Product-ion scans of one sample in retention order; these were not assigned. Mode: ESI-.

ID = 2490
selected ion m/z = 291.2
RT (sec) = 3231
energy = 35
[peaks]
	213.4|12
	229.2|12
	231.0|3
	239.1|2
	245.1|2
	247.1|13
	255.2|15
	257.2|2
	273.1|100

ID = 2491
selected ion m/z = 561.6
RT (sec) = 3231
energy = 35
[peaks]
	244.0|6
	279.4|3
	332.2|6
	338.0|8
	356.2|5
	413.8|4
	417.2|3
	425.1|4
	426.5|4
	431.5|4
	442.7|3
	447.7|3
	465.3|15
	471.8|7
	472.9|3
	473.6|5
	483.3|20
	488.1|8
	488.9|4
	493.8|17
	498.1|10
	503.2|2
	512.9|22
	515.1|62
	516.2|13
	517.7|18
	522.9|8
	525.2|12
	526.0|6
	533.8|3
	538.0|5
	541.3|4
	543.2|100
	544.0|27
	553.1|3
	561.7|6

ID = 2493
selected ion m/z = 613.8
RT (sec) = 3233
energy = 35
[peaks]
	359.2|7
	387.3|6
	409.1|16
	412.3|20
	442.9|12
	455.0|8
	457.0|16
	467.9|8
	481.2|17
	498.3|10
	517.6|6
	522.0|18
	526.0|13
	537.1|28
	545.6|11
	549.2|12
	552.1|12
	553.0|5
	556.7|7
	565.5|6
	567.0|54
	568.3|100
	569.1|34
	570.3|9
	577.1|44
	578.0|19
	582.5|29
	587.5|6
	590.8|52
	595.1|45
	595.9|5
	597.2|11
	604.3|7

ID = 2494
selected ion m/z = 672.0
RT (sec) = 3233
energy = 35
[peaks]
	405.1|26
	536.6|24
	557.4|100
	584.1|25
	593.0|40
	599.4|19
	610.1|16
	614.3|9
	625.3|11
	626.5|30
	628.5|63
	635.4|17
	636.1|87
	641.0|29
	646.8|11
	653.5|56
	654.1|29
	655.2|31
	667.4|11
	671.7|13

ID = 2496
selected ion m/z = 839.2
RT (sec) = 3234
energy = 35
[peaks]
	496.7|19
	665.3|22
	679.7|99
	736.0|67
	742.7|26
	747.6|25
	753.6|28
	754.4|31
	782.1|53
	794.5|20
	799.4|20
	802.9|55
	808.1|53
	816.2|53
	820.6|100
	821.4|96

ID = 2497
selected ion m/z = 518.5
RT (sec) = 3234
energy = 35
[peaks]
	186.0|3
	251.0|8
	294.1|4
	367.9|16
	376.5|14
	386.3|3
	388.5|17
	401.8|17
	418.5|10
	422.4|4
	428.3|14
	430.6|21
	432.3|6
	434.6|8
	443.6|13
	445.0|10
	446.3|7
	456.0|10
	457.0|10
	458.2|19
	466.9|4
	470.9|11
	472.2|56
	473.1|48
	474.8|10
	482.2|39
	490.8|5
	491.6|8
	499.0|10
	500.4|100
	501.3|16
	509.0|25

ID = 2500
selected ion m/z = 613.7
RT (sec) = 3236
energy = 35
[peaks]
	269.3|8
	317.6|16
	352.2|10
	427.3|10
	431.8|7
	461.8|19
	467.4|8
	500.0|4
	503.6|5
	512.1|55
	517.3|6
	523.6|7
	528.3|5
	541.5|16
	545.1|65
	546.1|24
	548.1|11
	550.4|9
	553.5|10
	566.8|10
	567.9|14
	575.6|12
	577.3|44
	582.0|6
	584.7|4
	587.0|41
	590.9|19
	595.0|100
	596.0|15
	604.9|48
	611.1|14

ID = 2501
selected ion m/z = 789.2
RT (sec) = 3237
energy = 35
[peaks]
	614.9|11
	674.5|55
	691.6|7
	701.2|21
	706.6|44
	707.3|6
	725.1|21
	732.0|8
	742.2|100
	747.2|8
	752.8|44
	767.5|17
	770.6|12
	789.1|8

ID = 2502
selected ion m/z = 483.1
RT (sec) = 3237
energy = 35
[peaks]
	209.1|6
	281.2|5
	286.0|3
	291.0|5
	311.1|23
	328.3|3
	334.3|10
	351.5|8
	382.9|6
	386.4|7
	387.3|6
	392.8|3
	395.3|15
	397.1|7
	400.0|3
	408.7|6
	410.9|6
	414.9|11
	415.7|9
	420.7|8
	429.4|17
	436.4|15
	437.2|43
	437.9|6
	438.9|22
	441.2|7
	447.0|14
	447.6|38
	464.9|100
	465.7|18
	466.6|3
	473.4|6
	474.1|9
	482.8|7

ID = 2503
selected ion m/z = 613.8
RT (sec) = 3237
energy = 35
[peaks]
	252.9|5
	353.4|13
	399.0|12
	413.3|18
	415.0|7
	438.5|23
	455.6|13
	458.1|14
	470.4|4
	472.2|9
	497.7|17
	501.4|21
	527.9|5
	546.0|13
	547.9|6
	550.7|11
	553.1|7
	555.4|12
	559.0|8
	567.6|100
	568.5|3
	570.2|5
	570.8|7
	575.3|7
	576.1|2
	577.3|5
	578.9|7
	582.1|20
	589.1|8
	595.2|26
	596.2|20
	599.1|13
	605.2|30
	613.8|5

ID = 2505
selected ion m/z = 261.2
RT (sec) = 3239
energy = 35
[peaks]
	215.0|4
	217.0|5
	225.1|2
	243.1|100
	245.3|3

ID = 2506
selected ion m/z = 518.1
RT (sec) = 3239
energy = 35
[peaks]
	216.3|11
	220.0|14
	260.7|28
	316.8|5
	325.3|8
	347.8|19
	362.3|11
	364.2|39
	372.3|18
	400.0|15
	404.1|31
	410.3|12
	421.3|8
	422.0|14
	423.3|37
	425.3|7
	426.4|48
	428.6|25
	430.0|25
	434.1|9
	442.4|61
	446.0|40
	450.0|10
	453.9|16
	472.0|61
	474.5|100
	480.2|50
	482.2|65
	499.6|40
	500.2|22
	501.0|49
	518.3|12

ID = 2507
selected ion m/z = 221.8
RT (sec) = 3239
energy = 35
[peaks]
	111.2|3
	113.2|4
	150.1|3
	173.2|4
	177.2|15
	178.4|2
	186.0|5
	193.3|6
	203.7|100

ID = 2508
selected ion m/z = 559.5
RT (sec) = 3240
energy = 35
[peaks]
	243.1|11
	271.1|9
	275.2|51
	317.2|18
	357.4|13
	413.5|11
	424.3|16
	442.1|17
	457.3|23
	459.4|29
	463.2|60
	464.3|24
	469.0|49
	471.2|22
	477.0|34
	488.1|43
	490.0|19
	491.1|30
	499.1|61
	501.7|22
	512.9|29
	514.1|86
	514.7|41
	515.7|64
	516.3|11
	520.8|51
	523.3|40
	529.8|13
	536.3|97
	537.1|13
	538.3|18
	541.0|100
	542.0|64
	544.0|8
	548.9|19
	549.9|15

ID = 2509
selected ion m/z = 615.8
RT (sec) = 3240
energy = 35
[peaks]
	301.9|9
	311.0|9
	400.0|6
	414.2|3
	424.3|11
	428.9|16
	437.2|7
	461.1|14
	478.1|24
	488.1|10
	519.4|20
	525.5|13
	535.3|4
	543.6|6
	551.3|22
	555.6|12
	560.7|19
	566.6|23
	569.2|55
	569.9|13
	570.9|16
	571.6|5
	579.1|16
	580.2|25
	585.9|25
	594.1|57
	596.9|39
	597.9|100
	599.0|6
	599.9|8
	606.1|17

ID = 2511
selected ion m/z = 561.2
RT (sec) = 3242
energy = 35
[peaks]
	167.9|11
	301.3|4
	369.2|14
	373.0|19
	391.2|15
	411.5|12
	449.3|10
	476.0|16
	483.0|9
	487.3|6
	492.9|12
	495.0|6
	497.1|9
	502.9|32
	505.3|12
	515.1|100
	516.4|16
	517.2|48
	525.4|25
	530.5|6
	538.5|11
	542.4|67
	543.4|84
	544.4|23
	552.1|60

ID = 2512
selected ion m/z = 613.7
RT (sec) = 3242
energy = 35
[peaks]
	230.9|22
	289.2|6
	290.4|16
	453.3|11
	465.9|55
	481.4|7
	493.4|16
	494.3|20
	499.3|12
	515.6|22
	517.2|29
	517.9|22
	528.0|6
	529.9|5
	545.3|38
	549.4|5
	551.6|10
	567.9|5
	569.0|31
	573.3|28
	576.8|17
	577.8|34
	584.1|30
	585.7|4
	586.9|21
	595.4|100
	596.4|5
	597.2|9
	599.5|11
	604.1|16
	606.6|22

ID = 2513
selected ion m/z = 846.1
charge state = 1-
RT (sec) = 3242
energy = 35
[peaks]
	488.7|31
	598.8|72
	615.3|18
	626.9|36
	647.9|15
	654.2|22
	672.7|12
	699.4|39
	715.2|33
	716.0|59
	730.5|21
	733.2|38
	750.6|11
	793.0|10
	810.9|30
	819.2|28
	825.4|36
	829.6|100
	838.4|99

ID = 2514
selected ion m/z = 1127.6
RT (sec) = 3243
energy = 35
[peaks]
	482.1|100
	1037.3|71

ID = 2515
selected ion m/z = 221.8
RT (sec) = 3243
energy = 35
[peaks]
	80.9|4
	111.1|2
	132.0|6
	137.0|3
	149.2|7
	158.9|4
	175.2|13
	176.9|4
	178.0|3
	180.2|5
	185.9|2
	193.2|11
	203.8|100
	205.1|14
	205.8|3

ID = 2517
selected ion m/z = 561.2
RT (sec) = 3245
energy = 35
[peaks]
	213.1|10
	307.6|14
	325.1|29
	353.5|6
	359.1|11
	375.6|30
	391.6|11
	416.2|28
	421.1|12
	447.1|23
	465.1|15
	479.2|44
	487.0|8
	488.0|9
	491.6|38
	492.8|19
	497.1|29
	501.0|8
	502.9|31
	515.0|100
	515.8|7
	516.9|27
	525.0|22
	526.3|28
	537.9|57
	539.5|8
	541.0|5
	542.6|41
	543.3|23
	544.1|25
	546.7|11
	552.7|49

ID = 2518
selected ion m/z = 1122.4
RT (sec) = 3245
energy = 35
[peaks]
	1085.0|44
	1094.0|100
	1122.4|57

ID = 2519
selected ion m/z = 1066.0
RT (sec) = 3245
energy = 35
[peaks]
	906.0|100
	981.7|10
	998.1|7
	1024.6|10
	1046.1|2
	1066.3|18

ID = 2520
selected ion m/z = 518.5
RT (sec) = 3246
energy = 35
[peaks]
	201.8|11
	283.1|35
	301.3|14
	407.2|6
	417.8|7
	421.8|13
	422.7|12
	430.5|55
	432.8|8
	434.1|4
	441.1|34
	444.1|16
	445.6|20
	450.0|30
	456.2|13
	459.2|20
	463.4|8
	472.2|36
	473.1|67
	474.2|48
	475.0|21
	480.9|8
	482.1|92
	483.4|15
	492.7|63
	500.0|100
	501.2|40
	509.2|60
	510.6|13
	518.8|41

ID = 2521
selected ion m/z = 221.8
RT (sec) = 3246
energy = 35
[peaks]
	111.0|14
	148.9|3
	159.2|6
	176.9|29
	177.8|6
	179.2|7
	184.7|4
	186.8|15
	193.1|4
	203.2|30
	204.0|100
	205.1|7

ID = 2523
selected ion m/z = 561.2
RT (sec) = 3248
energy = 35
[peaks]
	185.1|9
	220.9|6
	376.8|12
	383.2|5
	399.2|7
	405.8|6
	415.1|13
	418.9|50
	442.9|14
	465.2|6
	482.1|15
	493.4|47
	495.0|9
	497.1|16
	499.0|15
	500.8|29
	513.9|92
	515.2|68
	517.8|8
	518.6|8
	523.0|68
	525.1|37
	533.9|12
	538.0|36
	539.0|56
	541.2|21
	543.0|88
	543.9|42
	546.9|14
	549.0|35
	551.7|100

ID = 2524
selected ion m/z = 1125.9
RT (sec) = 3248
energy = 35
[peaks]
	1082.3|71
	1094.3|100
	1099.3|88

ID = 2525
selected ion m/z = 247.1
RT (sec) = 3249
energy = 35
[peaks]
	203.0|4
	211.2|2
	229.2|100
	231.2|2

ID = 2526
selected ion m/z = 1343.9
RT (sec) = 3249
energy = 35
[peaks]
	1282.4|100

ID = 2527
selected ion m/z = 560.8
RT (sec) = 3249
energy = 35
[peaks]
	221.7|7
	238.1|10
	311.1|3
	329.3|3
	355.9|12
	463.1|10
	464.0|21
	465.4|13
	485.4|25
	490.2|13
	493.0|13
	503.2|12
	513.3|10
	514.2|33
	515.1|7
	524.2|30
	525.4|12
	542.1|100
	543.0|17
	545.2|14
	547.1|3
	552.0|6
	552.6|17
	560.9|24

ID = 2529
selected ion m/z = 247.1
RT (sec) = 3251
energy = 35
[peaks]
	202.9|3
	229.1|100

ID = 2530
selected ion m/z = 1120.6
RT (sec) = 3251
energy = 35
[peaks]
	1048.8|28
	1118.4|100

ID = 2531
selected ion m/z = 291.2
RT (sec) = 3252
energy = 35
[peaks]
	149.2|3
	165.1|2
	179.0|4
	194.9|4
	213.1|8
	229.1|8
	233.1|2
	246.9|3
	253.8|2
	255.1|13
	257.2|4
	273.2|100

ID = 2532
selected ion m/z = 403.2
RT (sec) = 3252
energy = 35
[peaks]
	131.1|6
	171.4|15
	187.2|5
	189.1|5
	203.8|8
	217.1|8
	221.0|15
	233.2|15
	242.9|13
	257.5|5
	269.0|32
	277.2|15
	285.3|10
	290.0|6
	293.1|28
	306.9|35
	307.9|13
	310.9|30
	313.3|6
	315.4|19
	325.3|10
	331.1|6
	335.2|9
	339.2|45
	341.5|25
	343.4|34
	345.0|5
	349.4|17
	357.1|100
	359.1|8
	359.8|11
	367.1|67
	375.2|30
	385.3|100
	386.0|28
	387.9|10

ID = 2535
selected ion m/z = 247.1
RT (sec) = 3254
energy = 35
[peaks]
	229.2|100
	231.2|3

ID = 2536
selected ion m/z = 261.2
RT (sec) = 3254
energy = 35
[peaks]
	186.9|2
	215.1|2
	217.1|5
	225.2|2
	243.2|100

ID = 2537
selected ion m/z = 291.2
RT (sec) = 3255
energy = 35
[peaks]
	108.9|4
	195.0|4
	213.3|5
	248.0|6
	255.0|8
	273.2|100

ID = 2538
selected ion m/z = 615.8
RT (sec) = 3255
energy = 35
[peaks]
	193.3|19
	244.3|8
	304.3|12
	374.4|16
	407.2|5
	408.3|8
	459.2|3
	469.0|9
	471.8|4
	474.8|9
	510.2|23
	530.0|53
	547.2|7
	551.3|11
	553.1|21
	553.7|4
	569.0|46
	570.1|59
	572.2|38
	576.3|33
	578.1|42
	579.1|5
	580.1|11
	583.9|53
	592.5|30
	596.4|7
	597.2|29
	598.2|33
	602.5|18
	606.3|100

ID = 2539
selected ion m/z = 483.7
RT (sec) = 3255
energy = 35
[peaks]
	152.9|9
	218.0|4
	223.2|8
	253.2|28
	270.0|11
	310.9|48
	312.0|18
	325.4|9
	328.8|5
	333.0|11
	349.4|6
	364.3|7
	367.8|5
	380.2|7
	382.8|4
	393.3|10
	397.9|8
	406.9|4
	414.8|6
	415.8|13
	419.0|12
	421.2|14
	422.2|5
	423.4|12
	424.0|13
	426.0|3
	437.3|74
	438.1|18
	439.3|13
	440.1|4
	443.9|12
	446.3|4
	447.1|17
	448.3|28
	465.0|42
	466.3|100

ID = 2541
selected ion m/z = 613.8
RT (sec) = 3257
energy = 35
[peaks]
	275.2|4
	351.1|3
	359.5|6
	437.1|34
	443.3|10
	495.1|10
	511.1|21
	531.4|26
	545.7|24
	555.0|11
	556.6|50
	567.2|38
	568.5|100
	569.5|29
	576.5|3
	577.1|6
	577.8|7
	581.5|13
	595.4|80
	597.5|4

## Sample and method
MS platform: LTQ-FT (Thermo Fisher Scientific)
Sample: blank injection
Project: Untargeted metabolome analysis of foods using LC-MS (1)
